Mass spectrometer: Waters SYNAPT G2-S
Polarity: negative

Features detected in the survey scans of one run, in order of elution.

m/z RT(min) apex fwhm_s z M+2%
511.216 6.96 2.6e3 17 - -
232.058 6.96 2.6e3 38 - -
511.290 7.04 3.5e5 13 - -
417.212 7.04 1.4e5 17 1 -
345.155 7.04 6.5e4 17 - -
624.337 7.04 3.8e4 21 - -
461.238 7.04 3.2e4 21 1 18
469.226 7.04 1.5e4 17 1 -
169.124 7.04 9.3e3 22 - -
497.274 7.04 6.7e3 22 1 -
483.219 7.04 5.8e3 22 - -
473.240 7.04 3.6e3 42 - -
402.195 7.04 3.0e3 21 - -
517.299 7.04 2.7e3 29 1 -
528.262 7.10 2.5e5 12 1 -
367.158 7.10 1.2e5 25 - -
443.155 7.10 8.7e4 12 - -
448.306 7.10 5.8e4 12 1 -
627.373 7.10 5.1e4 17 - -
550.244 7.10 3.5e4 21 1 8
399.163 7.10 3.1e4 29 - -
369.155 7.10 2.5e4 12 - -
391.196 7.10 1.3e4 17 1 -
465.136 7.10 1.3e4 12 - -
431.227 7.10 5.4e3 25 - -
287.611 7.10 4.9e3 24 2 -
229.144 7.10 3.7e3 21 - -
516.286 7.10 2.8e3 21 - -
465.248 7.18 7.2e5 12 - -
413.216 7.18 7.7e4 16 1 5
455.227 7.18 5.3e4 16 1 -
463.253 7.18 9.7e3 17 1 -
389.181 7.18 9.6e3 24 - -
477.209 7.18 6.2e3 29 - -
443.227 7.18 4.9e3 37 - -
539.284 7.18 4.7e3 16 1 -
535.244 7.18 3.1e3 24 - -
469.205 7.18 2.9e3 33 - -
299.186 7.18 2.8e3 32 - -
405.263 7.24 3.7e4 34 - -
487.253 7.24 1.8e4 17 1 -
473.250 7.24 7.6e3 32 - -
238.077 7.24 7.0e3 34 2 -
353.233 7.24 5.7e3 25 - -
509.237 7.24 5.5e3 17 - -
499.289 7.24 3.6e3 25 1 -
378.101 7.30 3.8e4 17 - -
439.195 7.30 2.0e4 12 - -
509.274 7.30 1.2e4 17 - -
607.346 7.30 1.2e4 15 1 17
245.067 7.30 5.8e3 29 2 -
311.168 7.30 2.8e3 37 1 -
433.243 7.30 2.6e3 20 - -
369.228 7.30 2.4e3 29 - -
369.173 7.38 1.5e5 17 1 -
446.290 7.38 1.0e5 25 - -
489.269 7.38 7.7e4 17 1 -
511.254 7.38 5.6e4 17 1 -
419.228 7.38 3.9e4 17 1 -
611.378 7.38 2.0e4 20 - -
514.277 7.38 8.5e3 17 1 -
333.191 7.38 3.8e3 20 - -
495.259 7.38 3.3e3 32 1 -
183.139 7.38 2.7e3 17 - -
372.174 7.38 2.5e3 17 - -
457.244 7.38 2.4e3 34 1 -
431.228 7.44 2.5e4 17 1 -
169.066 7.44 2.2e4 17 - -
567.315 7.44 1.6e4 17 - -
224.062 7.44 1.5e4 35 2 -
170.073 7.44 1.2e4 12 - -
315.181 7.44 5.4e3 17 - -
447.256 7.44 3.6e3 17 - -
493.279 7.52 1.6e4 17 - -
445.243 7.52 1.1e4 28 1 -
471.258 7.52 6.9e3 25 1 -
467.226 7.52 2.9e3 25 1 -
469.243 7.52 2.8e3 21 1 -
328.159 7.52 2.7e3 17 - -
225.061 7.52 2.3e3 28 - -
441.212 7.58 3.2e4 17 - -
427.215 7.58 1.3e4 17 1 -
453.211 7.58 1.1e4 37 - -
227.129 7.58 9.3e3 20 - -
509.198 7.58 3.2e3 28 - -
411.201 7.58 3.2e3 20 - -
512.268 7.66 2.1e4 15 1 -
591.352 7.66 3.0e3 23 1 -
534.250 7.66 2.9e3 20 - -
395.207 7.72 2.7e4 20 1 -
373.186 7.72 6.4e3 17 - -
463.194 7.72 2.9e3 20 1 -
469.280 7.72 2.3e3 20 1 -
421.226 7.77 1.6e4 20 1 8
359.207 7.85 3.3e3 16 1 -
397.223 7.99 2.7e4 16 1 -
288.619 7.99 5.5e3 44 - -
279.614 7.99 4.4e3 36 2 -
465.210 7.99 3.3e3 12 - -
313.238 8.13 5.9e3 20 - -
325.184 8.18 1.9e4 31 1 6
293.179 8.18 8.2e3 20 1 7
449.253 8.46 2.3e5 16 1 -
311.201 9.12 2.6e3 15 - -
299.259 9.17 3.2e3 20 1 -
116.929 9.59 1.6e4 73 - -
327.126 9.72 2.3e3 16 - -
341.142 9.86 4.1e3 21 - -
100.934 10.00 5.1e3 196 - -
144.924 10.05 3.1e3 115 1 -
355.157 10.25 1.4e4 16 1 -
339.199 10.25 5.6e3 77 - -
383.189 10.85 2.3e4 20 - -
265.147 11.04 1.4e4 31 1 7
297.152 11.12 6.1e3 44 1 6
134.895 13.18 3.7e3 120 - -
311.168 13.31 3.3e4 23 1 4
248.960 13.31 2.6e4 28 - -
112.986 13.31 2.3e4 25 - -
264.934 13.31 4.6e3 20 - -
720.779 13.31 2.6e3 12 1 -
379.155 13.31 2.4e3 20 - -
568.829 13.31 2.4e3 15 - -
309.174 13.31 2.3e3 20 - -
102.933 13.45 2.5e3 24 - -
288.619 13.51 3.7e3 16 2 -
116.929 13.59 4.3e4 16 1 -
279.614 13.59 2.4e3 16 2 -
224.062 13.65 2.9e3 23 2 -
246.074 13.73 2.6e3 20 2 -
145.931 13.84 8.6e3 48 1 -
101.941 13.84 4.1e3 36 - -
235.926 13.92 4.2e3 44 1 -
352.853 13.92 3.9e3 39 1 -
356.830 13.92 2.3e3 35 1 -
420.840 13.98 2.9e3 36 - -
